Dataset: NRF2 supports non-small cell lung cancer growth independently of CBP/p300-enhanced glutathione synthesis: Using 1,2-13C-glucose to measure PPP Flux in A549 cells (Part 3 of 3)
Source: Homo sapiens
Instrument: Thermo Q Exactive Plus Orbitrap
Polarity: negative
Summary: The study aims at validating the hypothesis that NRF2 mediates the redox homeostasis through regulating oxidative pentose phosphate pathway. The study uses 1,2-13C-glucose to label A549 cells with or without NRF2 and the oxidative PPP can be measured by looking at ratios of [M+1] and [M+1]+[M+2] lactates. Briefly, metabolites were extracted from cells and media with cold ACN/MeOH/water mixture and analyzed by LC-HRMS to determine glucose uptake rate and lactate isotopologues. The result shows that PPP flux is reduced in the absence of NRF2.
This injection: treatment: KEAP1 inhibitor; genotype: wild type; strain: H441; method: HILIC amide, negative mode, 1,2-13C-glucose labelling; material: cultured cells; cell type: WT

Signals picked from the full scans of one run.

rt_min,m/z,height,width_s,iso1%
4.42,197.006,9.2e5,2,-
4.42,306.018,8.7e5,6,-
4.42,142.011,8.6e5,3,-
4.42,223.127,7.7e5,8,-
4.42,168.989,5.3e5,5,-
4.42,249.976,4.9e5,2,-
4.42,68.781,4.6e5,3,-
4.43,512.071,9.5e5,2,-
4.43,61.338,7.4e5,3,-
4.43,594.075,5.8e5,2,-
4.43,184.058,2.5e6,2,-
4.43,348.065,1.1e6,2,-
4.43,266.062,5.2e5,2,-
4.44,102.055,1.6e6,3,-
4.44,223.008,9.7e5,10,-
4.44,430.068,9.6e5,2,-
4.44,155.031,3.8e5,5,-
4.44,656.997,3.2e5,3,-
4.44,387.060,6.1e5,2,-
4.44,305.047,5.8e5,3,-
4.44,142.073,3.5e5,2,-
4.46,305.038,1.1e6,8,-
4.46,550.989,5.5e5,3,-
4.46,454.997,4.8e5,3,-
4.46,370.011,4.5e5,2,-
4.46,305.009,1.4e6,10,-
4.46,304.851,1.2e6,8,-
4.46,79.450,8.9e5,2,-
4.46,76.256,8.2e5,18,-
4.46,305.000,7.3e5,3,-
4.46,144.024,5.2e5,7,-
4.47,165.040,8.6e5,2,-
4.47,390.034,8.0e5,3,-
4.47,223.005,5.5e5,3,-
4.47,70.450,4.0e5,2,-
4.47,386.780,1.0e6,7,-
4.47,222.912,7.4e5,8,-
4.47,179.037,6.2e5,8,-
4.47,468.700,5.9e5,10,-
4.48,462.109,1.2e6,2,-
4.48,155.031,3.7e5,3,-
4.48,644.130,4.5e6,2,21
4.48,726.133,3.0e6,2,20
4.48,225.024,2.2e6,18,-
4.48,384.104,2.0e6,2,-
4.48,466.107,1.6e6,2,-
4.48,548.111,1.5e6,2,-
4.48,808.136,1.3e6,2,-
4.48,630.114,1.1e6,2,-
4.48,143.023,7.1e5,8,-
4.48,126.954,6.6e5,7,-
4.48,324.083,3.4e5,1,-
4.49,302.101,2.9e6,2,-
4.49,82.002,7.2e5,7,-
4.49,544.112,6.7e5,3,-
4.49,152.995,6.0e5,3,-
4.49,712.117,5.3e5,2,-
4.49,173.033,3.7e5,2,-
4.49,380.106,1.6e6,2,-
4.50,227.065,3.7e6,2,-
4.50,145.061,3.0e6,3,-
4.50,391.072,9.5e5,3,-
4.50,280.979,5.1e5,5,-
4.50,119.034,4.5e5,7,-
4.50,234.999,4.3e5,2,-
4.51,370.011,5.0e5,2,-
4.51,283.264,4.4e5,5,-
4.51,181.009,5.3e5,2,-
4.51,217.033,5.1e5,6,-
4.51,141.027,1.2e6,6,-
4.51,309.068,1.0e6,3,-
4.51,279.061,6.7e5,4,-
4.51,308.031,6.1e5,7,-
4.51,275.032,5.2e5,2,-
4.52,195.050,2.1e6,4,-
4.52,79.450,9.0e5,5,-
4.52,353.040,4.5e5,2,-
4.52,70.450,4.3e5,3,-
4.52,271.037,4.6e5,2,-
4.53,196.054,9.4e5,3,-
4.53,141.000,9.3e5,4,-
4.53,305.196,1.2e6,5,-
4.53,65.013,1.1e6,6,-
4.53,127.047,7.3e5,7,-
4.53,223.128,6.8e5,6,-
4.53,168.989,6.1e5,7,-
4.53,61.338,6.0e5,3,-
4.53,277.054,4.2e5,2,-
4.54,468.995,9.4e5,3,-
4.54,656.998,4.8e5,2,-
4.54,468.695,3.8e5,2,-
4.54,636.044,3.2e5,3,-
4.54,268.042,1.9e6,2,-
4.54,387.274,1.0e6,5,-
4.54,172.022,9.5e5,2,-
4.54,305.000,7.4e5,3,-
4.54,469.360,6.1e5,5,-
4.54,112.051,5.8e5,6,-
4.54,155.032,5.1e5,2,-
4.54,111.019,4.5e5,17,-
4.55,459.059,1.9e6,2,-
4.55,141.032,8.3e5,14,-
4.55,377.056,2.2e6,2,-
4.55,706.068,9.4e5,3,-
4.56,624.065,1.7e6,4,-
4.56,132.049,4.7e5,2,-
4.56,295.052,2.3e6,3,-
4.56,364.039,6.1e5,3,-
4.56,78.958,4.4e5,2,-
4.56,281.037,3.4e5,2,-
4.57,460.058,4.6e6,2,14
4.57,542.061,2.5e6,3,38
4.57,760.057,1.6e6,4,33
4.57,664.038,1.2e6,2,-
4.57,446.043,1.0e6,2,-
4.57,583.038,6.8e5,2,-
4.57,66.229,6.6e5,3,-
4.57,528.046,5.9e5,2,-
4.57,586.080,3.1e5,2,-
4.57,113.035,1.1e6,4,-
4.57,282.036,1.1e6,2,-
4.57,199.033,8.2e5,4,-
4.57,478.049,7.8e5,2,-
4.57,669.082,6.6e5,2,-
4.57,482.094,6.5e5,2,-
4.57,543.114,5.8e5,2,-
4.57,400.036,3.6e5,3,-
4.58,679.107,4.3e6,2,36
4.58,148.052,4.0e6,1,-
4.58,492.065,2.7e6,3,19
4.58,701.089,2.4e6,2,30
4.58,272.089,2.3e6,2,-
4.58,635.143,1.6e6,1,35
4.58,565.097,1.4e6,2,-
4.58,723.071,1.1e6,1,-
4.58,310.090,1.0e6,2,-
4.58,587.079,7.1e5,2,-
4.58,577.557,5.5e5,2,-
4.58,114.019,5.3e5,2,-
4.58,95.024,4.6e5,2,-
4.58,254.078,4.5e5,2,-
4.58,574.068,4.4e5,2,-
4.58,410.327,4.1e5,1,-
4.58,783.092,4.0e5,1,-
4.58,66.228,3.4e5,3,-
4.58,500.031,3.7e6,3,24
4.58,657.125,2.5e6,2,22
4.58,582.035,2.1e6,3,-
4.58,304.053,1.6e6,2,-
4.58,103.058,7.7e5,2,-
4.58,409.792,5.2e5,1,-
4.58,76.519,5.1e5,1,-
4.58,316.053,4.1e5,2,-
4.58,82.015,4.0e5,2,-
4.58,354.054,2.9e5,2,-
4.58,128.034,4.9e6,2,-
4.58,519.076,4.6e6,2,26
4.58,541.058,4.0e6,2,-
4.58,623.061,3.0e6,2,-
4.58,497.094,2.7e6,2,28
4.58,318.018,1.9e6,2,-
4.58,359.045,1.6e6,2,-
4.58,625.068,7.2e5,3,-
4.58,288.066,5.2e5,2,-
4.58,73.028,5.1e5,12,-
4.59,102.055,4.0e6,2,-
4.59,441.048,1.2e6,2,-
4.59,337.063,1.0e6,2,-
4.59,523.051,9.7e5,2,-
4.59,621.073,4.3e5,1,-
4.59,236.015,2.3e6,2,13
4.59,315.081,1.3e6,1,-
4.59,705.065,9.0e5,2,-
4.59,150.058,7.7e5,1,-
4.59,605.054,7.4e5,2,-
4.59,130.041,6.5e5,2,-
4.60,400.022,1.7e6,2,-
4.60,95.980,4.6e5,3,-
4.60,578.044,5.0e6,2,20
4.60,660.047,2.9e6,2,23
4.60,482.025,1.2e6,2,-
4.60,564.028,1.1e6,2,-
4.60,742.050,1.1e6,2,-
4.60,390.034,6.3e5,5,-
4.61,141.029,1.0e6,3,-
4.61,293.012,5.2e5,5,-
4.61,158.911,4.4e5,1,-
4.61,304.852,9.4e5,5,-
4.61,119.034,3.4e5,2,-
4.61,440.998,1.7e6,4,-
4.61,222.912,6.8e5,10,-
4.61,126.995,4.8e5,2,-
4.61,61.338,4.3e5,4,-
4.61,468.703,4.0e5,5,-
4.62,635.041,1.6e6,4,-
4.62,294.982,5.2e5,2,-
4.62,159.029,6.1e5,2,-
4.63,471.034,3.9e6,5,13
4.63,222.062,3.0e6,2,-
4.63,358.995,2.5e6,6,-
4.63,386.782,8.0e5,5,-
4.63,95.980,5.6e5,2,-
4.63,215.033,4.7e5,1,-
4.63,87.008,3.1e6,3,-
4.63,125.023,1.8e6,3,-
4.63,305.009,1.2e6,5,-
4.63,523.001,1.1e6,4,-
4.63,180.063,4.2e5,1,-
4.64,798.045,9.7e5,3,-
4.64,783.027,9.6e5,3,-
4.64,99.005,7.9e5,5,-
4.64,79.450,7.6e5,3,-
4.64,117.018,5.5e5,3,-
4.64,101.023,4.9e5,4,-
4.64,554.041,4.2e5,3,-
4.64,177.040,3.4e5,3,-
4.64,701.024,3.5e6,4,22
4.64,70.338,1.6e6,4,-
4.64,99.008,1.1e6,3,-
4.64,879.046,9.3e5,3,-
4.64,387.047,8.3e5,4,-
4.64,320.997,7.8e5,4,-
4.64,605.005,6.3e5,4,-
4.64,61.338,4.9e5,2,-
4.64,362.982,4.8e5,3,-
4.65,318.018,1.5e6,2,-
4.65,223.008,8.0e5,5,-
4.65,359.120,6.8e5,3,-
4.65,797.043,3.9e6,4,-
4.65,61.227,3.5e6,4,-
4.65,646.032,6.8e5,2,-
4.65,305.000,6.1e5,5,-
4.65,649.010,4.0e5,1,-
4.65,456.018,2.9e6,4,-
4.65,236.015,2.4e6,2,-
4.65,305.041,1.4e6,5,-
4.65,387.053,1.3e6,5,-
4.65,387.276,8.2e5,5,-
4.65,214.033,7.6e5,3,-
4.65,403.000,7.6e5,5,-
4.65,223.031,6.5e5,5,-
4.65,223.129,5.9e5,4,-
4.65,567.006,5.1e5,3,-
4.65,117.258,4.2e5,4,-
4.65,469.362,3.9e5,4,-
4.66,305.197,9.8e5,3,-
4.66,128.004,2.4e6,2,-
4.66,126.995,4.5e5,2,-
4.66,308.031,4.4e5,2,-
4.67,632.953,2.9e6,1,-
4.67,714.956,1.9e6,1,-
4.67,514.952,1.7e6,1,-
4.67,692.974,1.1e6,1,-
4.67,596.955,9.0e5,1,-
4.67,539.959,5.5e5,1,-
4.67,127.047,5.0e5,6,-
4.67,222.910,3.6e5,1,-
4.67,588.905,5.0e6,1,-
4.67,350.945,3.7e6,2,-
4.67,432.949,3.2e6,2,-
4.67,342.979,2.8e6,2,-
4.67,140.960,2.7e6,2,-
4.67,670.909,2.1e6,1,-
4.67,569.927,1.9e6,1,-
4.67,186.938,8.8e5,2,-
4.68,484.920,3.1e6,1,-
4.68,566.840,3.0e6,1,-
4.68,242.965,2.2e6,2,-
4.68,648.843,2.1e6,1,-
4.68,328.880,2.0e6,1,-
4.68,525.838,1.9e6,1,-
4.68,410.883,1.8e6,1,-
4.68,492.886,1.5e6,1,-
4.68,154.061,1.4e6,2,-
4.68,119.016,1.3e6,1,-
4.68,626.778,8.3e5,1,-
4.68,470.821,7.7e5,1,-
4.68,388.901,7.3e5,1,-
4.68,61.987,5.1e5,2,-
4.68,207.046,5.0e5,1,-
4.68,246.960,4.2e6,2,-
4.68,302.903,3.5e6,2,-
4.68,462.813,3.0e6,1,-
4.68,432.844,2.6e6,1,-
4.68,451.822,2.6e6,1,-
4.68,642.752,2.6e6,1,-
4.68,544.774,2.5e6,1,-
4.68,306.898,2.3e6,1,-
4.68,391.843,2.0e6,1,-
4.68,533.783,1.9e6,1,-
4.68,125.042,1.6e6,2,-
4.68,443.835,1.5e6,1,-
4.68,544.858,1.5e6,1,-
4.68,511.802,1.4e6,1,-
4.68,426.857,1.4e6,1,-
4.68,160.961,1.4e6,2,-
4.68,362.841,1.3e6,1,-
4.68,429.840,1.3e6,1,-
4.68,421.853,1.1e6,1,-
4.68,582.814,1.1e6,1,-
4.68,448.839,9.3e5,1,-
4.68,402.834,9.0e5,1,-
4.68,266.984,7.4e5,1,-
4.68,277.033,6.2e5,1,-
4.68,324.885,5.6e5,2,-
4.68,384.822,4.9e5,1,-
4.68,604.795,4.7e5,1,-
4.68,132.029,4.9e6,5,7
4.68,620.770,4.3e6,1,-
4.68,220.899,4.1e6,2,-
4.68,280.921,3.6e6,2,-
4.68,516.826,3.2e6,1,-
4.68,340.859,3.0e6,2,-
4.68,418.891,2.8e6,1,-
4.68,284.916,2.3e6,2,-
4.68,538.808,2.1e6,1,-
4.68,549.799,2.0e6,1,-
4.68,718.746,1.8e6,1,-
4.68,467.838,1.8e6,1,-
4.68,404.875,1.3e6,1,-
4.68,609.779,1.1e6,1,-
4.68,266.905,9.2e5,1,-
4.68,288.887,7.2e5,1,-
4.68,366.919,6.7e5,2,-
4.68,460.818,6.5e5,1,-
4.68,322.848,6.4e5,1,-
4.68,560.832,6.3e5,1,-
4.68,184.980,3.7e5,1,-
4.69,674.783,2.8e6,1,-
4.69,565.814,2.1e6,1,-
4.69,696.765,2.0e6,1,-
4.69,625.794,1.9e6,1,-
4.69,162.998,9.1e5,2,-
4.69,794.742,8.6e5,1,-
4.69,458.851,5.8e5,1,-
4.69,64.090,5.1e5,1,-
4.69,222.936,4.3e5,1,-
4.69,318.877,4.1e6,2,-
4.69,603.812,2.2e6,2,-
4.69,663.792,1.2e6,1,-
4.69,438.836,5.3e5,1,-
4.69,61.648,4.7e5,1,-
4.69,129.055,3.0e5,1,-
4.70,652.801,3.5e6,1,-
4.70,543.832,1.1e6,1,-
4.70,592.821,1.1e6,1,-
4.70,218.932,1.1e6,2,-
4.70,338.892,7.5e5,2,-
4.70,436.869,6.4e5,2,-
4.70,300.866,5.4e5,1,-
4.70,134.036,4.3e5,6,-
4.70,534.846,3.8e5,1,-
4.70,296.895,3.6e6,2,-
4.70,630.819,2.1e6,2,-
4.70,175.035,1.4e6,2,-
4.70,80.962,1.2e6,4,-
4.70,182.943,7.6e5,1,-
4.70,581.830,7.3e5,1,-
4.70,641.809,7.2e5,1,-
4.70,200.922,4.9e5,2,-
4.71,510.859,1.2e6,2,-
4.71,97.973,9.2e5,5,-
4.71,330.880,7.6e5,2,-
4.71,294.928,5.6e5,2,34
4.71,556.787,3.7e5,2,-
4.71,62.962,2.9e5,2,-
4.71,428.857,4.2e5,2,-
4.71,274.105,3.2e5,2,-
4.72,316.055,8.3e5,2,-
4.72,258.038,6.3e5,3,-
4.72,317.058,5.8e5,2,-
4.72,313.044,5.6e5,2,-
4.72,390.901,4.8e5,2,-
4.72,404.054,4.2e5,4,-
4.72,261.029,3.4e5,3,-
4.72,314.048,2.0e6,2,-
4.72,412.025,6.2e5,2,-
4.72,240.081,3.6e5,2,-
4.73,334.880,3.3e6,3,-
4.73,278.950,2.7e6,3,-
4.73,266.968,2.6e6,3,-
4.73,436.828,1.6e6,3,-
4.73,512.823,1.5e6,3,-
4.73,65.013,1.2e6,25,-
4.73,337.906,6.2e5,3,-
4.73,534.805,5.6e5,2,-
4.73,201.016,4.5e5,2,-
4.73,91.030,1.4e6,7,-
4.73,316.869,6.6e5,2,-
4.73,340.996,4.0e5,3,-
4.73,563.124,3.3e6,2,26
4.73,150.979,6.1e5,3,-
4.73,152.986,4.8e5,2,-
4.73,135.019,4.5e5,1,-
4.73,376.927,3.3e5,1,-
4.74,232.902,6.6e5,4,-
4.74,281.058,5.3e5,2,-
4.74,272.089,3.5e5,4,-
4.74,96.960,3.0e6,2,-
4.74,329.031,2.5e6,3,21
